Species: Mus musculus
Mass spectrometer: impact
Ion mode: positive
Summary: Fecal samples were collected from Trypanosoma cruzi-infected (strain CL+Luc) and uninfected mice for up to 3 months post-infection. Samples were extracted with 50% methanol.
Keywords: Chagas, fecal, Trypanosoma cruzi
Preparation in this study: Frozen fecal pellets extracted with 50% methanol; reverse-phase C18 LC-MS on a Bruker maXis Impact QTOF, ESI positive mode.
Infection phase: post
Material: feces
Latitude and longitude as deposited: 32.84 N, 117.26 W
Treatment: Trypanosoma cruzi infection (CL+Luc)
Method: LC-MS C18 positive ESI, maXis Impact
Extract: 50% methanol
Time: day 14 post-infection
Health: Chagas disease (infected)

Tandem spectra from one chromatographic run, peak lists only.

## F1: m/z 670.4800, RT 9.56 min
117.097 (47), 175.138 (34), 389.252 (45), 447.292 (45), 505.336 (48), 563.375 (36), 621.420 (35), 668.107 (93), 668.440 (100), 668.775 (73)

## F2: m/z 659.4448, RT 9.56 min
117.097 (8), 157.126 (5), 175.137 (5), 389.254 (8), 447.295 (11), 505.336 (10), 563.378 (7), 621.418 (6), 653.411 (5), 659.443 (100)

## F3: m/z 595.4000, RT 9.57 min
117.097 (5), 175.138 (3), 186.128 (3), 389.256 (7), 405.246 (3), 447.295 (9), 505.341 (5), 563.379 (6), 579.377 (3), 595.399 (100)

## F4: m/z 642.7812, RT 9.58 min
117.097 (100), 133.092 (48), 175.138 (77), 389.253 (64), 447.294 (86), 563.380 (60), 639.422 (91), 639.670 (52), 639.760 (73), 640.417 (72)

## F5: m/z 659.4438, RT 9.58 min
117.097 (7), 175.138 (7), 389.254 (11), 447.296 (15), 454.285 (5), 483.308 (5), 505.335 (10), 563.378 (9), 621.418 (10), 659.443 (100)

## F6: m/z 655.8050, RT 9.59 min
117.097 (48), 175.138 (37), 389.256 (52), 447.295 (58), 505.334 (43), 563.378 (41), 621.420 (37), 653.424 (100), 653.762 (80), 654.098 (65)

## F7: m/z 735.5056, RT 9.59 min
87.051 (41), 99.087 (59), 115.082 (43), 117.097 (94), 133.092 (64), 157.127 (50), 175.139 (71), 233.178 (38), 732.148 (100), 732.490 (50)

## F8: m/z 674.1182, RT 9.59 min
117.097 (12), 313.203 (8), 331.209 (8), 349.185 (9), 389.249 (15), 447.293 (21), 505.333 (15), 563.373 (15), 621.416 (11), 674.118 (100)

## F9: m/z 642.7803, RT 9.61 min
117.097 (79), 175.138 (60), 389.253 (67), 432.272 (39), 447.295 (100), 461.292 (38), 505.334 (64), 563.375 (58), 621.417 (47), 639.420 (64)

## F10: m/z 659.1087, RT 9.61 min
117.097 (7), 175.138 (7), 389.254 (7), 396.245 (4), 425.266 (4), 447.296 (10), 505.337 (8), 563.376 (6), 621.418 (6), 659.108 (100)

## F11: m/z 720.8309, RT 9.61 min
99.086 (40), 117.096 (100), 133.091 (67), 157.128 (56), 175.138 (79), 177.118 (46), 233.181 (51), 717.476 (61), 717.809 (67), 718.139 (43)

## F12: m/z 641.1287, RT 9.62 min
117.097 (78), 175.137 (57), 389.254 (89), 447.295 (90), 505.337 (64), 563.380 (60), 621.417 (60), 638.754 (84), 639.089 (100), 639.422 (99)

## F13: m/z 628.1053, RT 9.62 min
117.097 (100), 157.128 (61), 175.139 (63), 389.255 (85), 433.276 (59), 447.292 (98), 505.335 (82), 563.376 (71), 621.422 (51), 625.087 (57)

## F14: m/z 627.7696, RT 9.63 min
117.096 (90), 175.138 (70), 389.256 (88), 447.296 (100), 449.275 (57), 505.336 (97), 563.377 (80), 621.418 (73), 623.403 (59), 624.411 (60)

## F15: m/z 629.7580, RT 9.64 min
117.097 (6), 175.137 (5), 389.253 (6), 447.296 (7), 505.336 (6), 563.377 (4), 621.420 (4), 627.907 (5), 628.159 (5), 629.757 (100)

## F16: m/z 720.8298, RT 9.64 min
99.086 (47), 117.097 (93), 133.091 (50), 157.127 (46), 175.138 (67), 505.334 (45), 563.376 (43), 717.138 (78), 717.475 (100), 717.808 (70)

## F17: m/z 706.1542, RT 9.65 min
99.087 (45), 115.081 (34), 117.097 (100), 133.092 (53), 157.127 (37), 175.138 (61), 505.332 (35), 702.798 (70), 703.131 (60), 703.469 (34)

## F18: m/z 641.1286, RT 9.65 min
117.097 (25), 175.138 (15), 389.252 (25), 447.296 (28), 505.338 (21), 563.377 (22), 621.421 (18), 638.754 (97), 639.089 (100), 639.422 (75)

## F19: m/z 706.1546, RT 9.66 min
99.087 (47), 117.097 (100), 133.092 (53), 157.127 (38), 175.138 (71), 447.291 (47), 505.333 (47), 563.380 (38), 702.796 (67), 703.135 (74)

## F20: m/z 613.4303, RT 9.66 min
117.097 (71), 175.137 (64), 389.254 (80), 405.250 (44), 447.296 (100), 505.338 (97), 521.333 (52), 563.376 (63), 579.370 (45), 610.412 (40)

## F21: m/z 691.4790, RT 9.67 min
115.082 (38), 117.097 (65), 133.092 (48), 157.128 (38), 175.138 (41), 447.289 (33), 688.125 (50), 688.462 (100), 688.789 (51), 691.477 (36)

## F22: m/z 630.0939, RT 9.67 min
117.097 (7), 175.138 (7), 389.253 (11), 391.234 (6), 447.295 (15), 505.340 (11), 563.380 (8), 621.420 (6), 628.162 (7), 630.092 (100)

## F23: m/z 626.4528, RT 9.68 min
117.096 (25), 389.255 (40), 447.296 (44), 505.338 (30), 563.377 (32), 621.420 (27), 623.399 (30), 624.078 (68), 624.414 (100), 624.746 (51)

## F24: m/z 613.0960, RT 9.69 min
117.097 (75), 175.138 (45), 331.213 (42), 388.246 (42), 389.254 (93), 405.249 (40), 417.269 (39), 447.295 (100), 505.338 (84), 563.378 (58)

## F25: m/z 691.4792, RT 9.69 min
117.097 (100), 133.092 (54), 175.138 (85), 389.253 (49), 447.291 (62), 505.332 (70), 563.378 (60), 621.418 (52), 688.124 (97), 688.455 (87)

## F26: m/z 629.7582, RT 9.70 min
117.097 (8), 175.138 (4), 389.254 (8), 391.232 (5), 447.297 (9), 505.336 (7), 563.379 (6), 621.422 (4), 623.400 (5), 629.757 (100)

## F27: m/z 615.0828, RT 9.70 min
117.096 (5), 347.208 (3), 389.255 (7), 405.249 (3), 417.266 (3), 446.290 (5), 447.295 (8), 505.338 (6), 563.381 (5), 615.082 (100)

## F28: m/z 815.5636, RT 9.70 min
117.097 (6), 175.138 (5), 389.254 (6), 447.296 (8), 505.338 (7), 563.378 (7), 621.420 (8), 679.461 (6), 737.505 (5), 815.563 (100)

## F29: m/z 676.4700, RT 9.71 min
99.086 (53), 117.097 (100), 133.091 (57), 175.138 (71), 389.257 (53), 447.295 (52), 505.341 (55), 673.447 (89), 673.784 (79), 674.117 (58)

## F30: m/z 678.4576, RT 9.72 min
117.096 (7), 133.092 (4), 447.296 (4), 505.336 (4), 563.375 (4), 621.416 (4), 675.449 (13), 675.952 (9), 676.451 (4), 678.456 (100)

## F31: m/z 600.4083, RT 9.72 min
117.097 (5), 389.255 (5), 395.257 (3), 419.266 (4), 424.279 (3), 447.295 (6), 453.296 (3), 505.338 (4), 563.379 (5), 600.407 (100)

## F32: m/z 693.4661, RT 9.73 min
117.097 (10), 175.137 (6), 349.188 (7), 389.250 (10), 447.295 (15), 505.332 (13), 563.375 (12), 621.415 (10), 679.462 (8), 693.465 (100)

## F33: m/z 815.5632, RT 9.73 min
117.097 (5), 175.138 (5), 389.254 (7), 447.295 (8), 505.335 (8), 563.378 (8), 621.420 (7), 679.461 (6), 737.505 (5), 815.563 (100)

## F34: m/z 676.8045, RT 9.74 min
117.097 (100), 133.092 (44), 175.138 (69), 389.254 (72), 447.298 (76), 505.339 (67), 563.379 (67), 621.420 (62), 673.449 (65), 673.784 (59)

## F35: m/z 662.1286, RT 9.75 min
117.097 (100), 133.092 (50), 175.138 (64), 233.180 (40), 389.255 (49), 447.295 (61), 505.338 (48), 563.379 (50), 658.770 (57), 659.107 (59)

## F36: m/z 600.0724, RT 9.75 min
117.098 (3), 175.138 (3), 389.256 (6), 419.265 (3), 447.294 (6), 477.304 (3), 505.338 (5), 563.379 (5), 593.391 (3), 600.073 (100)

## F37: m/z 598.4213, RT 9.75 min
117.097 (38), 175.138 (42), 313.200 (41), 389.254 (70), 419.267 (52), 447.296 (100), 477.304 (43), 505.337 (76), 535.349 (43), 563.376 (54)

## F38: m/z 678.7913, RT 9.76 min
117.097 (8), 175.138 (7), 389.254 (9), 447.295 (11), 454.287 (8), 505.339 (10), 563.380 (8), 675.451 (7), 675.954 (8), 678.791 (100)

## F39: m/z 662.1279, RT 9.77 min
117.097 (95), 133.092 (57), 175.138 (69), 389.254 (70), 447.296 (100), 505.335 (64), 563.379 (55), 621.418 (47), 658.775 (51), 659.107 (53)

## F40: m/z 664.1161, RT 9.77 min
117.097 (8), 133.092 (5), 175.139 (7), 389.255 (10), 432.275 (6), 447.295 (10), 505.337 (8), 563.379 (7), 621.419 (7), 664.115 (100)

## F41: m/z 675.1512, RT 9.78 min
117.097 (36), 175.139 (20), 389.255 (26), 447.296 (39), 505.336 (30), 563.379 (21), 621.418 (27), 672.777 (83), 673.112 (100), 673.447 (63)

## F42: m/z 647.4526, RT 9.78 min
117.097 (83), 175.138 (79), 389.253 (65), 447.295 (86), 505.335 (60), 563.378 (71), 621.418 (56), 644.097 (73), 644.431 (100), 644.767 (65)

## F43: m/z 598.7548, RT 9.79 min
117.097 (46), 389.252 (78), 419.267 (35), 424.274 (36), 447.295 (100), 505.337 (52), 535.348 (42), 563.379 (65), 593.386 (51), 595.394 (38)

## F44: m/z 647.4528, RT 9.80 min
117.097 (90), 175.139 (66), 233.181 (38), 389.255 (74), 447.296 (100), 505.335 (68), 563.380 (57), 621.422 (69), 644.098 (51), 644.434 (56)

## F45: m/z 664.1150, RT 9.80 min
117.097 (8), 175.138 (7), 389.253 (10), 432.272 (7), 447.294 (11), 490.317 (7), 505.337 (10), 563.378 (10), 621.421 (7), 664.114 (100)

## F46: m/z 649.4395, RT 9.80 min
117.097 (10), 175.138 (7), 389.254 (9), 439.283 (7), 447.295 (10), 468.302 (6), 505.336 (8), 563.375 (8), 621.421 (8), 649.439 (100)

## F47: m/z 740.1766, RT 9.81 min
99.087 (34), 117.097 (65), 133.092 (37), 157.128 (39), 175.138 (56), 563.376 (33), 736.485 (63), 736.822 (100), 737.154 (64), 737.496 (60)

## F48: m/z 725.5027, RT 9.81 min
117.097 (93), 133.091 (53), 157.128 (44), 175.138 (76), 177.119 (37), 709.475 (37), 721.812 (38), 722.145 (79), 722.481 (100), 723.479 (39)

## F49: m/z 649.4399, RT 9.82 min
117.097 (9), 175.139 (5), 389.254 (10), 439.282 (6), 447.295 (12), 468.304 (6), 505.336 (8), 563.377 (8), 621.421 (8), 649.439 (100)

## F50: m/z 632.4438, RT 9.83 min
117.097 (80), 175.138 (50), 389.254 (68), 447.295 (100), 505.338 (58), 521.331 (40), 563.380 (50), 621.418 (61), 629.422 (44), 629.755 (39)

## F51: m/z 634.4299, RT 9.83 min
117.096 (5), 389.254 (6), 447.294 (7), 505.336 (5), 563.376 (4), 621.418 (5), 631.410 (6), 631.666 (6), 631.915 (4), 634.429 (100)

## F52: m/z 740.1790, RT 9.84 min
117.097 (82), 175.138 (59), 389.255 (46), 447.294 (67), 505.336 (52), 679.460 (42), 736.486 (98), 736.821 (100), 737.154 (66), 737.496 (78)

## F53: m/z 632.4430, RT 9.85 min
117.097 (77), 175.139 (58), 389.254 (100), 405.248 (68), 417.268 (48), 446.290 (50), 447.296 (99), 505.337 (92), 563.379 (79), 621.422 (68)

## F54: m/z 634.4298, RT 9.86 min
117.097 (5), 389.254 (6), 405.248 (3), 447.296 (8), 505.337 (6), 563.377 (5), 579.375 (3), 621.421 (5), 631.411 (3), 634.429 (100)

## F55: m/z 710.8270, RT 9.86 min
99.087 (52), 117.097 (100), 133.091 (48), 157.128 (56), 175.138 (74), 233.179 (44), 447.290 (46), 505.333 (48), 707.468 (84), 707.803 (96)

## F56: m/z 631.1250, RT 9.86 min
117.097 (51), 175.138 (50), 389.253 (70), 446.286 (45), 447.295 (100), 463.290 (48), 505.338 (94), 563.377 (70), 579.374 (50), 621.421 (68)

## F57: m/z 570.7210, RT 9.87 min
175.139 (2), 331.217 (3), 389.253 (7), 409.272 (2), 438.292 (3), 447.294 (7), 467.318 (2), 505.334 (4), 563.379 (5), 570.722 (100)

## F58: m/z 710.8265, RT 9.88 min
117.097 (100), 175.139 (79), 389.250 (54), 447.289 (80), 505.335 (78), 563.373 (70), 621.418 (56), 679.461 (62), 707.468 (87), 707.805 (80)

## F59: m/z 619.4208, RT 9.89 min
117.096 (5), 389.254 (5), 395.255 (3), 419.265 (4), 447.296 (6), 453.295 (3), 477.305 (3), 505.337 (5), 563.380 (5), 619.419 (100)

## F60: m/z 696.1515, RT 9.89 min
87.051 (51), 115.082 (48), 117.097 (100), 133.092 (56), 175.138 (84), 447.297 (52), 505.333 (52), 692.795 (76), 693.130 (76), 693.465 (59)
